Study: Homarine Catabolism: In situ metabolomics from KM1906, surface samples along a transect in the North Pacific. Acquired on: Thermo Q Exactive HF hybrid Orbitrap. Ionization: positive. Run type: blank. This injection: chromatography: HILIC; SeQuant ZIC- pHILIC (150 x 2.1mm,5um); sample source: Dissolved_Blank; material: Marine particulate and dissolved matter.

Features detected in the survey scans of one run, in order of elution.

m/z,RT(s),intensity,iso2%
101.108,174,2.0e4,-
160.133,174,1.6e4,-
176.071,175,4.0e4,-
131.090,175,1.9e4,-
148.097,176,3.0e4,-
171.066,176,2.5e4,-
113.060,176,2.3e4,-
552.871,176,2.1e4,-
356.280,176,1.9e4,-
322.910,177,2.3e4,-
242.045,177,1.9e4,-
88.096,177,1.8e4,-
399.891,177,1.8e4,-
318.300,177,1.6e4,-
196.080,177,1.5e4,-
460.270,177,1.5e4,-
203.139,177,4.6e4,-
157.170,177,3.6e4,-
184.097,177,2.0e4,-
194.997,177,1.9e4,-
306.181,177,1.8e4,-
154.086,178,2.1e4,-
243.207,178,2.1e4,-
141.983,178,2.0e4,-
319.055,178,1.5e4,-
334.310,179,2.1e4,-
240.065,179,2.0e4,-
153.057,179,2.0e4,-
213.093,179,1.5e4,-
131.075,180,7.6e4,-
294.952,180,7.0e4,-
212.212,180,3.4e4,-
156.991,180,2.6e4,-
234.134,180,1.9e4,-
264.159,180,1.7e4,-
197.128,180,1.6e4,-
205.061,181,2.4e4,-
263.041,181,1.4e4,-
314.147,182,2.1e4,-
339.088,182,1.9e4,-
251.985,182,1.8e4,-
469.939,182,1.5e4,-
158.081,182,1.5e4,-
72.045,183,2.5e4,-
147.076,183,1.9e4,-
140.071,184,2.1e4,-
218.211,184,1.7e4,-
153.077,184,1.6e4,-
349.004,184,1.6e4,-
163.058,185,1.9e4,-
240.077,186,1.8e4,-
127.112,186,1.6e4,-
104.037,186,1.5e4,-
103.956,187,2.2e4,-
416.373,187,2.0e4,-
172.170,187,1.5e4,-
156.044,188,6.6e4,-
65.027,188,1.7e4,-
222.149,188,1.5e4,-
478.865,189,3.0e4,-
174.066,189,3.0e4,-
382.130,189,1.8e4,-
141.983,190,1.8e4,-
128.143,190,1.6e4,-
100.040,190,1.5e4,-
275.277,190,1.5e4,-
264.159,190,1.6e4,-
138.066,192,3.4e4,-
171.055,192,2.7e4,-
178.050,192,2.6e4,-
208.154,192,2.1e4,-
130.065,192,2.0e4,-
400.992,192,1.7e4,-
153.077,192,1.5e4,-
253.061,192,1.6e4,-
84.058,193,2.7e4,-
208.170,193,1.9e4,-
165.139,193,1.8e4,-
113.071,194,2.1e4,-
160.097,194,2.0e4,-
204.066,194,1.7e4,-
382.877,195,1.9e4,-
302.305,195,1.7e4,-
149.071,195,1.6e4,-
169.086,195,1.5e4,-
153.066,196,2.8e4,-
213.160,196,1.8e4,-
139.075,196,1.7e4,-
401.887,196,1.6e4,-
438.379,196,1.5e4,-
475.297,197,2.3e4,-
138.091,197,2.0e4,-
130.967,197,1.5e4,-
266.081,197,1.5e4,-
709.515,198,1.9e4,-
175.050,199,6.1e4,-
121.053,199,5.6e4,-
125.082,199,2.2e4,-
170.154,199,2.1e4,-
117.066,199,1.8e4,-
181.015,200,1.7e4,-
185.154,200,1.5e4,-
198.149,201,1.5e4,-
112.040,202,1.6e4,-
357.968,202,1.6e4,-
205.061,202,1.5e4,-
154.086,202,1.5e4,-
108.045,203,2.3e4,-
152.034,204,5.4e4,-
185.092,204,3.2e4,-
148.050,204,3.1e4,-
208.108,204,2.6e4,-
142.004,204,1.8e4,-
230.065,204,1.7e4,-
218.045,204,1.5e4,-
160.023,204,1.5e4,-
126.055,205,5.6e4,-
174.066,205,1.8e4,-
106.066,205,1.7e4,-
71.069,205,1.6e4,-
342.107,206,4.5e4,-
209.154,206,1.6e4,-
196.108,206,1.5e4,-
130.006,207,2.4e4,-
382.130,207,1.9e4,-
180.982,207,1.7e4,-
316.285,207,1.6e4,-
109.065,207,1.6e4,-
150.128,207,1.5e4,-
428.276,208,1.9e4,-
258.279,208,1.6e4,-
126.128,208,1.6e4,-
164.107,208,1.6e4,-
366.373,208,1.5e4,-
425.267,208,1.5e4,-
240.232,209,1.5e4,-
273.254,209,1.9e4,-
212.033,209,1.9e4,-
275.175,209,1.7e4,-
288.253,209,1.5e4,-
95.019,209,1.5e4,-
136.059,211,2.5e4,-
236.952,211,2.3e4,-
243.207,211,2.1e4,-
371.327,211,1.8e4,-
84.045,211,1.8e4,-
218.936,211,1.7e4,-
356.280,211,1.5e4,-
340.348,211,1.5e4,-
93.045,212,3.4e4,-
174.074,212,2.9e4,-
180.102,212,2.4e4,-
264.160,212,1.8e4,-
262.238,212,1.7e4,-
126.066,213,1.7e4,-
139.075,214,2.1e4,-
227.348,214,2.0e4,-
188.071,214,1.7e4,-
117.102,215,1.8e4,-
172.133,215,1.6e4,-
207.089,215,1.5e4,-
225.134,216,2.0e4,-
193.095,216,1.8e4,-
230.045,216,1.7e4,-
104.107,216,1.5e4,-
278.903,217,2.8e4,-
183.102,218,1.6e4,-
215.164,219,1.5e4,-
150.128,219,1.5e4,-
142.004,220,2.2e4,-
170.154,220,1.9e4,-
456.883,220,1.5e4,-
213.114,221,1.6e4,-
99.068,222,2.3e4,-
438.379,222,1.8e4,-
533.280,222,1.6e4,-
145.097,223,4.4e4,-
126.046,223,3.0e4,-
204.066,223,3.0e4,-
346.175,223,1.8e4,-
177.066,223,4.1e4,-
482.406,223,1.7e4,-
275.277,223,1.6e4,-
191.045,224,2.8e4,-
157.097,224,1.9e4,-
71.050,224,1.8e4,-
251.985,224,1.6e4,-
132.121,224,1.6e4,-
79.042,224,1.5e4,-
230.248,225,6.5e4,-
190.964,225,4.4e4,-
162.066,225,4.3e4,-
128.071,225,4.0e4,-
111.044,225,2.7e4,-
185.154,225,1.7e4,-
197.129,225,1.6e4,-
316.188,225,1.6e4,-
104.037,225,1.6e4,-
394.353,225,1.5e4,-
166.050,226,8.0e4,-
165.066,226,7.7e4,-
136.039,226,7.0e4,-
111.067,226,2.4e4,-
144.081,226,2.4e4,-
137.107,226,2.1e4,-
105.070,226,2.1e4,-
246.243,226,2.1e4,-
109.065,226,1.8e4,-
173.092,226,1.8e4,-
416.373,226,1.5e4,-
159.999,227,6.0e4,-
188.966,227,4.3e4,-
148.039,227,2.9e4,-
129.102,227,2.6e4,-
143.107,227,2.5e4,-
227.343,227,2.4e4,-
343.154,227,2.2e4,-
356.279,227,2.1e4,-
116.035,227,1.8e4,-
521.358,227,1.7e4,-
273.253,227,1.7e4,-
170.154,227,1.7e4,-
497.970,227,1.6e4,-
137.057,227,1.5e4,-
179.064,228,2.9e4,-
382.130,228,2.4e4,-
125.082,228,2.2e4,-
106.065,228,2.1e4,-
253.061,228,1.9e4,-
84.081,228,1.9e4,-
366.051,228,1.8e4,-
318.300,228,1.6e4,-
85.051,229,2.0e4,-
161.005,230,7.2e4,-
335.978,230,4.3e4,-
218.211,230,2.4e4,-
199.054,230,2.3e4,-
382.877,230,2.0e4,-
127.050,230,1.9e4,-
358.234,230,1.8e4,-
169.086,230,1.5e4,-
125.037,231,4.9e4,-
217.061,231,4.6e4,-
119.061,231,3.5e4,-
374.020,231,3.0e4,-
312.229,231,2.7e4,-
207.089,231,2.1e4,-
173.128,231,1.8e4,-
120.081,231,1.6e4,-
192.138,231,1.5e4,-
350.327,231,1.5e4,-
112.112,231,1.5e4,-
186.185,232,2.4e4,-
240.066,232,2.3e4,-
183.102,232,2.2e4,-
202.032,232,2.0e4,-
160.097,232,1.7e4,-
190.061,232,1.5e4,-
194.997,232,1.5e4,-
127.112,232,1.5e4,-
315.301,233,5.1e4,-
193.095,233,2.5e4,-
124.112,233,2.3e4,-
709.515,233,2.2e4,-
202.144,233,2.2e4,-
316.285,233,2.1e4,-
225.134,233,2.1e4,-
126.091,233,2.1e4,-
371.363,233,1.6e4,-
399.347,233,1.6e4,-
100.040,233,1.6e4,-
182.118,234,3.5e4,-
552.871,234,2.0e4,-
322.910,234,1.9e4,-
141.091,234,1.8e4,-
203.045,234,2.5e4,-
84.045,234,1.7e4,-
226.211,234,1.5e4,-
131.162,235,2.1e4,-
117.041,235,2.0e4,-
181.015,235,1.8e4,-
213.093,235,1.7e4,-
142.004,235,1.6e4,-
396.916,236,3.8e4,-
343.154,236,2.1e4,-
240.232,236,1.5e4,-
166.086,236,1.5e4,-
200.968,237,2.2e4,-
113.071,237,1.8e4,-
432.238,237,1.8e4,-
95.019,237,1.7e4,-
182.027,237,1.7e4,-
108.045,237,1.6e4,-
196.170,238,1.8e4,-
469.938,238,1.6e4,-
383.114,239,2.4e4,-
170.154,239,1.8e4,-
151.050,240,1.6e4,-
184.133,240,1.6e4,-
148.051,241,1.6e4,-
338.056,242,3.8e4,-
152.128,242,2.0e4,-
258.279,242,1.5e4,-
256.059,242,1.5e4,-
146.081,243,3.7e4,-
552.871,243,2.4e4,-
150.128,243,1.9e4,-
318.300,243,1.8e4,-
306.181,243,1.6e4,-
138.091,243,1.5e4,-
324.217,244,2.9e4,-
388.212,244,2.7e4,-
141.983,244,2.4e4,-
240.077,244,2.1e4,-
171.102,244,1.7e4,-
183.138,244,1.5e4,-
240.170,245,1.4e4,-
164.107,246,1.9e4,-
115.087,247,5.4e4,-
154.050,247,3.8e4,-
145.097,247,1.7e4,-
121.101,247,1.5e4,-
126.075,248,1.9e4,-
113.035,248,1.7e4,-
209.154,248,1.5e4,-
101.079,249,1.6e4,-
384.978,249,1.6e4,-
209.102,250,1.6e4,-
139.112,251,2.3e4,-
154.086,251,1.5e4,-
150.085,252,2.0e4,-
211.097,252,1.7e4,-
185.154,252,1.6e4,-
230.085,252,1.5e4,-
144.077,253,2.3e4,-
71.069,253,2.1e4,-
170.045,253,2.0e4,-
143.107,253,1.9e4,-
124.112,253,1.5e4,-
160.023,254,2.0e4,-
202.144,254,1.7e4,-
337.329,255,1.5e4,-
302.305,256,2.1e4,-
358.234,256,1.7e4,-
226.211,256,1.7e4,-
273.254,256,1.6e4,-
112.040,258,2.9e4,-
218.073,258,2.6e4,-
120.102,258,2.4e4,-
196.091,258,2.3e4,-
339.088,258,2.1e4,-
139.075,258,1.7e4,-
235.108,259,3.8e4,-
227.201,259,2.1e4,-
237.066,259,1.9e4,-
209.102,259,1.8e4,-
114.105,260,2.3e4,-
89.060,260,2.1e4,-
210.028,260,1.6e4,-
200.968,260,1.5e4,-
384.157,261,1.8e4,-
288.253,262,1.6e4,-
151.012,262,1.6e4,-
533.281,262,1.5e4,-
187.062,263,1.6e4,-
208.154,263,1.5e4,-
121.101,263,1.5e4,-
96.056,264,4.4e4,-
134.097,264,2.4e4,-
154.123,264,1.5e4,-
202.144,264,1.4e4,-
143.054,265,5.2e4,-
258.170,265,3.8e4,-
212.033,265,2.2e4,-
180.102,265,1.9e4,-
73.040,265,1.6e4,-
182.081,265,1.5e4,-
136.051,266,3.5e4,-
120.056,266,2.8e4,-
160.097,266,1.6e4,-
297.042,266,1.6e4,-
117.066,266,1.5e4,-
120.081,267,2.0e4,-
105.070,267,1.7e4,-
425.267,267,1.7e4,-
170.118,267,1.6e4,-
160.133,268,2.1e4,-
256.059,268,2.0e4,-
150.066,268,1.9e4,-
150.128,268,1.5e4,-
123.055,269,2.4e4,-
251.223,269,1.8e4,-
104.107,269,1.8e4,-
158.096,269,1.7e4,-
194.997,269,1.6e4,-
232.154,269,1.5e4,-
405.135,270,3.6e4,-
201.074,270,2.8e4,-
106.065,270,2.5e4,-
98.024,270,1.9e4,-
